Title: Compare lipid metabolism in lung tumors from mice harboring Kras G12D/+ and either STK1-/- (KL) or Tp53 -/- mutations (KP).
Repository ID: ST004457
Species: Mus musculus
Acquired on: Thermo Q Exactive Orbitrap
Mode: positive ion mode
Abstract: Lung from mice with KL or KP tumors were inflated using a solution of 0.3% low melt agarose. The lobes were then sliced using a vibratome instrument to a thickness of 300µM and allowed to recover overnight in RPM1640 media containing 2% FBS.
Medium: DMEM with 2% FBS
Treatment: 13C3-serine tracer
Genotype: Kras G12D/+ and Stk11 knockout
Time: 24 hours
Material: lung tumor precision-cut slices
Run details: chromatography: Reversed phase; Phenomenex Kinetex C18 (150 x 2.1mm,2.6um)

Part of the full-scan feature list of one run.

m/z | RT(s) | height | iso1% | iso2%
722.666 | 1043 | 7.3e5 | - | -
856.739 | 1044 | 2.4e6 | 73 | -
999.820 | 1044 | 2.0e6 | - | -
724.644 | 1044 | 5.0e5 | 64 | -
866.781 | 1045 | 7.6e5 | 85 | -
937.870 | 1045 | 4.9e5 | - | -
997.794 | 1045 | 1.3e6 | - | -
1428.389 | 1046 | 1.4e6 | 59 | 42
1000.743 | 1046 | 9.5e5 | 41 | 15
1030.878 | 1046 | 4.8e5 | - | -
1424.391 | 1046 | 1.9e6 | - | -
748.681 | 1046 | 5.8e5 | - | -
866.833 | 1046 | 4.9e5 | - | -
762.660 | 1047 | 1.3e6 | 57 | 21
836.676 | 1047 | 6.7e5 | 57 | -
999.740 | 1047 | 1.3e6 | - | -
936.868 | 1047 | 9.2e5 | - | -
938.813 | 1047 | 7.7e5 | 61 | -
955.762 | 1047 | 7.4e5 | - | -
953.756 | 1048 | 2.8e6 | - | -
980.863 | 1048 | 2.8e6 | - | -
1425.392 | 1048 | 2.5e6 | 112 | 93
956.768 | 1048 | 2.4e6 | 72 | -
1008.875 | 1048 | 7.4e5 | - | -
1032.895 | 1048 | 6.8e5 | - | -
810.661 | 1048 | 5.8e5 | - | -
960.894 | 1048 | 1.0e6 | - | -
969.732 | 1048 | 7.0e5 | - | -
913.841 | 1049 | 1.3e6 | - | -
962.853 | 1049 | 5.7e5 | - | -
769.671 | 1049 | 5.5e5 | - | -
768.665 | 1050 | 6.7e5 | - | -
936.806 | 1050 | 5.8e5 | - | -
1004.864 | 1050 | 1.8e6 | - | -
624.571 | 1050 | 9.3e5 | 40 | -
970.735 | 1050 | 5.8e5 | - | -
954.759 | 1051 | 2.0e6 | - | -
589.555 | 1051 | 7.7e5 | 56 | -
914.845 | 1051 | 6.4e5 | - | -
912.838 | 1051 | 2.4e6 | - | -
1007.874 | 1051 | 1.3e6 | - | -
877.715 | 1051 | 8.0e5 | - | -
694.707 | 1051 | 7.9e5 | 68 | -
892.688 | 1051 | 7.3e5 | 33 | -
912.777 | 1051 | 5.7e5 | - | -
764.749 | 1051 | 5.7e5 | - | -
838.822 | 1051 | 5.4e5 | - | -
875.709 | 1052 | 4.4e6 | - | -
932.854 | 1052 | 2.9e6 | - | -
1005.868 | 1052 | 1.3e6 | - | -
574.555 | 1052 | 9.9e5 | - | -
935.804 | 1052 | 9.1e5 | - | -
865.795 | 1052 | 6.8e5 | - | -
961.897 | 1052 | 6.8e5 | - | -
958.776 | 1052 | 6.0e5 | 40 | -
563.539 | 1052 | 8.3e5 | - | -
868.780 | 1052 | 5.1e5 | - | -
934.861 | 1053 | 4.8e6 | 50 | -
863.825 | 1053 | 3.5e6 | 34 | -
891.683 | 1053 | 1.1e6 | - | -
782.723 | 1054 | 1.8e6 | 57 | -
738.733 | 1054 | 6.3e5 | 58 | -
936.838 | 1055 | 1.4e6 | 74 | -
599.503 | 1055 | 6.2e5 | - | -
904.814 | 1056 | 2.8e6 | - | -
906.791 | 1056 | 5.9e5 | 50 | -
845.794 | 1056 | 4.8e5 | - | -
856.775 | 1056 | 2.6e6 | 64 | 21
936.749 | 1057 | 6.5e5 | - | -
1006.874 | 1057 | 6.4e5 | - | -
801.716 | 1057 | 6.2e5 | - | -
955.830 | 1057 | 5.8e5 | - | -
675.678 | 1057 | 5.6e5 | - | -
941.699 | 1057 | 3.2e6 | 65 | 24
932.768 | 1057 | 2.3e6 | 73 | -
932.797 | 1057 | 2.1e6 | - | -
951.783 | 1057 | 1.1e6 | - | -
865.831 | 1057 | 5.3e5 | - | -
524.540 | 1057 | 5.1e5 | 36 | -
557.529 | 1057 | 4.9e5 | - | -
863.790 | 1057 | 4.7e5 | - | -
519.513 | 1058 | 5.3e6 | 36 | 6
903.811 | 1058 | 4.7e6 | - | -
858.754 | 1058 | 1.5e6 | 56 | 20
962.792 | 1058 | 1.5e6 | 71 | 38
507.513 | 1058 | 1.4e6 | - | -
884.760 | 1058 | 1.1e6 | - | -
536.540 | 1058 | 3.8e6 | 37 | -
732.553 | 1058 | 3.4e6 | 46 | -
706.538 | 1058 | 2.6e6 | 47 | -
813.684 | 1058 | 2.4e6 | - | -
758.569 | 1058 | 2.2e6 | 39 | -
815.700 | 1058 | 1.9e6 | 70 | -
782.569 | 1058 | 1.6e6 | - | -
972.785 | 1058 | 1.3e6 | 33 | -
669.637 | 1058 | 1.3e6 | 23 | -
806.569 | 1058 | 1.1e6 | 48 | -
811.669 | 1058 | 9.4e5 | 60 | -
703.574 | 1058 | 8.6e5 | - | -
718.574 | 1058 | 7.7e5 | - | -
724.527 | 1058 | 7.6e5 | 39 | -
786.601 | 1058 | 6.3e5 | - | -
810.600 | 1058 | 6.3e5 | - | -
756.552 | 1058 | 6.0e5 | 33 | -
720.591 | 1058 | 5.4e5 | - | -
950.780 | 1059 | 1.5e6 | - | -
760.585 | 1059 | 1.5e6 | 65 | -
905.818 | 1059 | 1.1e6 | - | -
954.827 | 1059 | 8.3e5 | - | -
840.766 | 1059 | 5.7e5 | - | -
971.782 | 1060 | 3.7e6 | - | -
933.800 | 1060 | 1.3e6 | 47 | -
905.757 | 1060 | 9.7e5 | - | -
800.712 | 1060 | 8.9e5 | - | -
935.746 | 1060 | 9.9e5 | - | -
668.634 | 1061 | 2.3e6 | - | -
508.517 | 1061 | 5.4e5 | - | -
774.712 | 1061 | 5.6e5 | - | -
825.694 | 1062 | 2.3e6 | 62 | -
541.495 | 1062 | 6.8e5 | - | -
973.725 | 1062 | 4.0e6 | 71 | 26
850.697 | 1062 | 2.8e6 | - | -
673.589 | 1062 | 1.3e6 | 52 | -
924.764 | 1062 | 6.6e5 | - | -
874.751 | 1062 | 6.6e5 | 70 | -
991.706 | 1062 | 5.2e5 | - | -
916.687 | 1063 | 1.1e6 | - | -
998.779 | 1063 | 5.9e5 | - | -
841.668 | 1063 | 5.7e5 | 56 | -
1203.336 | 1064 | 4.7e5 | 92 | -
849.694 | 1064 | 5.1e6 | - | -
989.699 | 1064 | 1.6e6 | 69 | -
851.700 | 1064 | 9.5e5 | 24 | -
936.776 | 1065 | 8.2e5 | 71 | -
1010.792 | 1066 | 7.4e5 | 86 | -
865.668 | 1066 | 1.3e6 | 66 | -
886.761 | 1066 | 6.5e5 | 67 | -
732.555 | 1073 | 4.1e6 | 41 | -
706.539 | 1073 | 3.2e6 | 40 | 9
758.570 | 1073 | 2.1e6 | 46 | -
760.586 | 1073 | 2.0e6 | 42 | 16
782.570 | 1073 | 1.8e6 | 45 | 10
813.685 | 1073 | 1.5e6 | 48 | -
703.576 | 1073 | 1.2e6 | 38 | 7
815.701 | 1073 | 1.2e6 | 54 | 15
756.553 | 1073 | 9.1e5 | 43 | -
806.570 | 1073 | 8.5e5 | 50 | 25
810.602 | 1073 | 7.3e5 | 46 | 12
718.575 | 1073 | 6.8e5 | 47 | -
786.602 | 1073 | 6.7e5 | 44 | -
811.670 | 1073 | 5.6e5 | 49 | -
730.539 | 1073 | 5.1e5 | 40 | -
839.556 | 1080 | 1.4e6 | 34 | -
834.527 | 1080 | 6.9e5 | - | -
812.545 | 1080 | 3.4e6 | 54 | -
840.575 | 1080 | 5.7e5 | 72 | 23
790.560 | 1081 | 3.3e6 | 54 | 13
836.545 | 1081 | 2.1e6 | 60 | -
793.571 | 1081 | 6.8e5 | 40 | -
815.555 | 1081 | 1.3e6 | 38 | 9
788.545 | 1081 | 1.3e6 | 49 | -
762.530 | 1082 | 6.0e5 | - | -
